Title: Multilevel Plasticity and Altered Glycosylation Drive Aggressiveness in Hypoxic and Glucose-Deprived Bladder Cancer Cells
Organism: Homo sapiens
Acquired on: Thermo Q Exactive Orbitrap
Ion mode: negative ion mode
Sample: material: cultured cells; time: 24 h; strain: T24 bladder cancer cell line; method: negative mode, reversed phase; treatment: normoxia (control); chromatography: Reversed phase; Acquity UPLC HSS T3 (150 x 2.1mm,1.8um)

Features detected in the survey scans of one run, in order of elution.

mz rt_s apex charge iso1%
187.014 167 5.9e4 - -
135.044 169 1.8e5 - -
175.873 169 9.4e4 - -
321.900 169 8.1e4 - -
254.977 169 6.3e4 - -
118.004 169 5.8e4 - -
200.965 170 3.5e5 - -
229.960 170 2.8e5 - -
240.880 170 2.8e5 - -
122.987 170 1.6e5 - -
256.839 170 9.7e4 - -
98.955 170 5.9e4 - -
214.891 171 9.0e4 - -
117.018 171 6.0e4 - -
236.093 173 2.7e5 - -
229.135 173 1.4e5 - -
175.097 173 1.3e5 - -
451.028 173 9.5e4 - -
146.024 173 6.6e4 - -
144.909 173 6.3e4 - -
538.749 173 6.2e4 - -
333.793 173 6.1e4 - -
127.076 174 2.2e5 - -
270.992 174 1.1e5 - -
242.876 174 9.2e4 - -
371.061 175 1.9e5 - -
318.799 175 1.3e5 - -
268.875 175 7.7e4 - -
217.099 175 7.6e4 - -
460.178 177 3.0e5 - -
201.113 177 1.3e5 - -
129.019 177 7.9e4 - -
139.978 177 5.7e4 - -
145.086 178 2.9e5 - -
316.802 178 1.8e5 - -
316.826 178 9.5e4 - -
307.938 178 7.4e4 - -
190.935 178 7.1e4 - -
168.989 179 9.1e4 - -
294.880 179 6.2e4 - -
137.035 179 5.8e4 - -
423.179 181 6.3e5 - -
357.241 181 4.6e5 - -
278.903 181 3.6e5 - -
388.875 181 2.7e5 - -
212.958 181 8.6e4 - -
257.955 181 8.2e4 - -
148.942 181 7.5e4 - -
163.839 181 7.2e4 - -
165.939 181 6.6e4 - -
123.008 181 6.4e4 - -
299.836 182 6.1e4 - -
178.912 182 6.0e4 - -
300.833 183 1.5e5 - -
303.018 183 1.1e5 - -
305.911 183 6.9e4 - -
333.093 184 3.9e5 - -
290.935 184 8.4e4 - -
252.997 184 8.3e4 - -
287.046 184 7.2e4 - -
326.905 184 6.7e4 - -
210.950 186 6.3e5 - -
189.113 186 3.0e5 - -
396.839 186 1.4e5 - -
156.939 186 1.0e5 - -
368.844 186 1.0e5 - -
290.862 186 9.9e4 - -
378.846 186 9.5e4 - -
321.874 186 8.0e4 - -
121.906 186 7.5e4 - -
248.913 186 7.2e4 - -
332.796 186 6.5e4 - -
324.792 186 5.3e4 - -
298.836 187 4.6e5 - -
154.087 187 3.8e5 - -
324.880 187 7.4e4 - -
187.854 187 6.9e4 - -
118.004 188 6.5e4 - -
275.073 190 6.1e5 - -
228.025 190 5.5e5 - -
276.994 190 5.0e5 - -
125.096 190 4.7e5 - -
304.014 190 3.7e5 - -
286.026 190 2.9e5 - -
178.969 190 1.1e5 - -
281.011 191 4.4e5 - -
208.098 191 7.1e4 - -
316.815 191 6.6e4 - -
253.076 192 1.3e5 - -
186.114 192 1.1e5 - -
193.050 192 1.1e5 - -
229.964 192 8.6e4 - -
187.869 192 6.9e4 - -
344.209 194 3.2e5 - -
183.102 194 1.2e5 - -
178.971 194 1.1e5 - -
193.911 194 7.6e4 - -
123.008 194 6.7e4 - -
195.888 194 5.9e4 - -
173.118 195 5.4e5 - -
242.041 195 3.9e5 - -
143.901 195 2.6e5 - -
268.920 195 1.1e5 - -
214.891 195 1.0e5 - -
120.898 195 7.4e4 - -
144.959 195 7.2e4 - -
329.192 196 4.2e5 - -
231.932 196 2.9e5 - -
178.970 196 1.1e5 - -
299.825 196 1.1e5 - -
152.894 196 7.7e4 - -
144.909 196 7.2e4 - -
333.793 196 6.6e4 - -
412.840 196 5.6e4 - -
238.958 198 1.7e5 - -
178.986 198 1.1e5 - -
326.844 198 8.1e4 - -
178.924 198 6.7e4 - -
380.867 199 3.0e5 - -
210.962 199 2.5e5 - -
214.891 199 1.1e5 - -
217.878 199 8.3e4 - -
438.858 199 7.3e4 - -
214.964 199 6.8e4 - -
211.908 199 6.8e4 - -
307.938 199 6.6e4 - -
155.107 200 1.8e5 - -
199.098 200 1.1e5 - -
317.034 200 9.5e4 - -
214.869 200 8.2e4 - -
283.876 200 6.9e4 - -
296.831 200 6.3e4 - -
176.969 200 5.5e4 - -
249.033 201 1.5e5 - -
245.104 201 1.0e5 - -
225.909 201 9.7e4 - -
311.860 201 7.3e4 - -
155.026 201 7.2e4 - -
217.099 201 6.5e4 - -
227.093 203 2.2e5 - -
181.054 203 1.3e5 - -
264.964 203 7.3e4 - -
115.076 203 5.3e4 - -
245.012 204 3.3e5 - -
275.046 204 1.7e5 - -
454.113 204 1.7e5 - -
252.830 204 1.2e5 - -
328.886 204 1.1e5 - -
229.109 204 1.0e5 - -
243.124 204 8.6e4 - -
305.911 204 7.2e4 - -
187.869 204 7.2e4 - -
101.924 204 6.8e4 - -
538.749 204 6.7e4 - -
305.918 204 6.5e4 - -
154.974 204 6.0e4 - -
195.939 204 5.6e4 - -
167.973 205 3.5e5 - -
266.961 205 2.3e5 - -
250.988 205 2.2e5 - -
255.010 205 1.3e5 - -
218.932 205 7.9e4 - -
162.982 205 7.5e4 - -
387.843 205 6.9e4 - -
341.838 205 6.1e4 - -
384.848 207 9.9e4 - -
155.071 207 9.4e4 - -
424.785 207 7.8e4 - -
226.862 207 6.3e4 - -
182.978 208 9.1e4 - -
268.875 209 9.2e4 - -
269.937 211 1.4e5 - -
280.999 211 1.1e5 - -
264.874 211 9.2e4 - -
123.008 211 6.6e4 - -
129.019 211 6.2e4 - -
151.040 212 3.9e5 - -
296.831 212 7.6e4 - -
308.771 213 9.0e4 - -
112.980 213 8.4e4 - -
195.939 213 6.8e4 - -
214.796 213 5.9e4 - -
332.863 213 5.7e4 - -
186.113 215 3.2e5 - -
284.919 215 1.3e5 - -
279.862 215 9.2e4 - -
335.882 215 7.0e4 - -
348.975 216 4.9e5 - -
166.993 216 4.7e5 - -
270.964 216 4.0e5 - -
218.965 216 3.3e5 - -
173.118 216 2.8e5 - -
227.974 216 2.4e5 - -
298.959 216 2.3e5 - -
282.914 216 1.7e5 - -
312.948 216 1.6e5 - -
348.941 216 1.5e5 - -
328.920 216 1.3e5 - -
220.963 216 1.2e5 - -
210.984 216 1.1e5 - -
250.977 216 1.1e5 - -
408.790 216 1.1e5 - -
324.880 216 9.1e4 - -
297.932 216 8.4e4 - -
193.877 216 8.0e4 - -
280.942 217 3.6e5 - -
267.899 217 2.1e5 - -
180.989 217 1.1e5 - -
163.040 217 1.0e5 - -
438.858 217 7.9e4 - -
217.098 217 7.5e4 - -
75.008 217 7.4e4 - -
449.849 217 6.7e4 - -
319.214 218 1.9e5 - -
266.886 218 1.6e5 - -
236.969 218 1.4e5 - -
356.893 218 9.7e4 - -
272.960 218 9.1e4 - -
129.991 218 6.9e4 - -
318.908 218 6.8e4 - -
332.796 218 6.3e4 - -
253.076 220 1.1e5 - -
317.881 220 9.6e4 - -
412.839 220 7.8e4 - -
159.982 220 7.1e4 - -
193.051 221 2.8e5 - -
311.860 221 6.9e4 - -
191.932 222 2.6e5 - -
150.001 222 2.1e5 - -
244.986 222 2.0e5 - -
289.062 222 1.3e5 - -
288.807 222 9.3e4 - -
326.844 222 7.7e4 - -
189.113 222 7.5e4 - -
185.082 224 2.7e5 - -
259.028 224 2.0e5 - -
317.034 224 1.5e5 - -
301.062 224 1.0e5 - -
299.836 225 8.5e4 - -
341.837 225 7.5e4 - -
328.837 225 7.0e4 - -
187.869 225 6.3e4 - -
196.984 226 1.1e5 - -
341.848 226 1.0e5 - -
242.917 226 1.0e5 - -
190.935 226 8.6e4 - -
178.985 228 1.0e5 - -
309.868 228 6.0e4 - -
315.826 229 3.8e5 - -
252.995 229 2.0e5 - -
397.857 229 9.5e4 - -
464.824 229 8.7e4 - -
187.869 229 7.0e4 - -
187.134 230 2.6e5 - -
272.188 230 1.6e5 - -
225.909 230 1.2e5 - -
328.086 230 1.2e5 - -
296.949 230 7.4e4 - -
316.871 230 7.3e4 - -
252.947 231 6.3e5 - -
176.960 231 1.6e5 - -
325.834 231 1.6e5 - -
370.839 231 1.4e5 - -
392.849 231 7.9e4 - -
193.911 231 7.6e4 - -
163.839 231 7.1e4 - -
259.120 233 3.1e5 - -
245.951 233 1.7e5 - -
328.837 233 8.5e4 - -
174.894 233 8.5e4 - -
217.866 233 7.0e4 - -
316.826 233 6.3e4 - -
239.093 234 5.4e5 - -
250.859 234 2.1e5 - -
278.944 234 1.8e5 - -
151.112 234 1.5e5 - -
178.986 234 9.8e4 - -
329.846 234 8.8e4 - -
238.859 234 8.4e4 - -
267.849 234 7.8e4 - -
375.817 234 7.5e4 - -
144.959 234 6.9e4 - -
169.907 234 6.8e4 - -
307.868 235 5.6e5 - -
342.845 235 3.3e5 - -
173.118 235 3.1e5 - -
262.860 235 2.6e5 - -
306.870 235 2.5e5 - -
312.856 235 2.4e5 - -
232.880 235 2.1e5 - -
79.956 235 1.4e5 - -
396.790 235 1.3e5 - -
312.914 235 1.3e5 - -
214.891 235 1.1e5 - -
187.942 235 1.0e5 - -
292.892 235 9.8e4 - -
296.841 235 9.2e4 - -
256.839 235 7.6e4 - -
246.927 235 7.5e4 - -
184.950 235 6.5e4 - -
466.818 237 4.4e5 - -
185.118 237 4.1e5 - -
297.828 237 2.6e5 - -
287.799 237 2.3e5 - -
278.854 237 1.5e5 - -
178.971 237 8.8e4 - -
186.874 237 7.5e4 - -
195.939 237 5.9e4 - -
322.918 237 5.7e4 - -
236.097 238 1.8e5 - -
353.116 238 1.2e5 - -
178.969 238 1.1e5 - -
137.035 238 9.9e4 - -
310.903 238 7.6e4 - -
310.932 238 6.5e4 - -
217.099 239 6.2e4 - -
187.929 241 7.2e4 - -
365.119 242 2.4e5 - -
314.819 242 2.1e5 - -
242.901 242 1.5e5 - -
685.204 242 1.4e5 - -
213.917 242 1.1e5 - -
281.856 242 9.7e4 - -
226.981 242 8.5e4 - -
307.938 242 8.0e4 - -
178.920 242 7.3e4 - -
326.843 242 6.4e4 - -
222.914 243 5.0e5 - -
276.915 243 4.8e5 - -
479.023 243 4.0e5 - -
463.051 243 2.5e5 - -
326.831 243 1.8e5 - -
87.924 243 1.6e5 - -
352.852 243 1.4e5 - -
212.916 243 1.3e5 - -
229.964 243 1.0e5 - -
321.899 243 7.9e4 - -
308.935 243 7.0e4 - -
456.757 245 5.9e4 - -
376.814 246 1.4e5 - -
235.961 246 1.1e5 - -
334.865 246 1.1e5 - -
165.939 246 7.7e4 - -
125.016 247 1.6e5 - -
311.871 247 1.0e5 - -
168.931 247 9.1e4 - -
277.916 247 7.9e4 - -
267.911 247 7.6e4 - -
199.894 247 6.1e4 - -
300.891 248 3.6e5 - -
456.789 248 1.6e5 - -
352.871 248 1.0e5 - -
399.288 248 1.0e5 - -
321.874 248 8.6e4 - -
272.960 248 6.6e4 - -
272.188 250 1.8e5 - -
119.914 250 1.6e5 - -
197.118 250 1.3e5 - -
317.823 250 1.2e5 - -
405.865 250 9.8e4 - -
75.008 250 7.5e4 - -
218.932 250 7.5e4 - -
157.863 250 6.6e4 - -
123.008 250 6.6e4 - -
185.082 250 6.3e4 - -
176.969 250 5.8e4 - -
195.070 251 3.0e5 - -
190.935 251 9.0e4 - -
305.919 251 8.7e4 - -
333.793 251 7.6e4 - -
198.908 251 6.7e4 - -
214.964 251 6.5e4 - -
218.881 251 5.9e4 - -
339.840 252 1.4e5 - -
125.096 252 1.1e5 - -
322.918 252 6.7e4 - -
169.087 254 1.6e5 - -
188.093 254 1.3e5 - -
275.881 254 6.7e4 - -
371.870 254 5.8e4 - -
167.107 255 1.7e5 - -
239.093 255 1.4e5 - -
239.129 255 1.1e5 - -
225.114 255 8.4e4 - -
268.875 255 7.7e4 - -
315.055 255 7.7e4 - -
257.820 255 6.5e4 - -
332.796 255 6.4e4 - -
407.793 255 6.2e4 - -
227.129 255 5.9e4 - -
386.843 256 4.9e5 - -
101.924 256 7.0e4 - -
340.837 258 4.5e5 - -
336.860 258 3.7e5 - -
238.916 258 2.3e5 - -
685.204 258 2.2e5 1 39
298.131 258 1.2e5 - -
403.833 258 1.0e5 - -
309.868 258 7.7e4 - -
122.032 258 7.2e4 - -
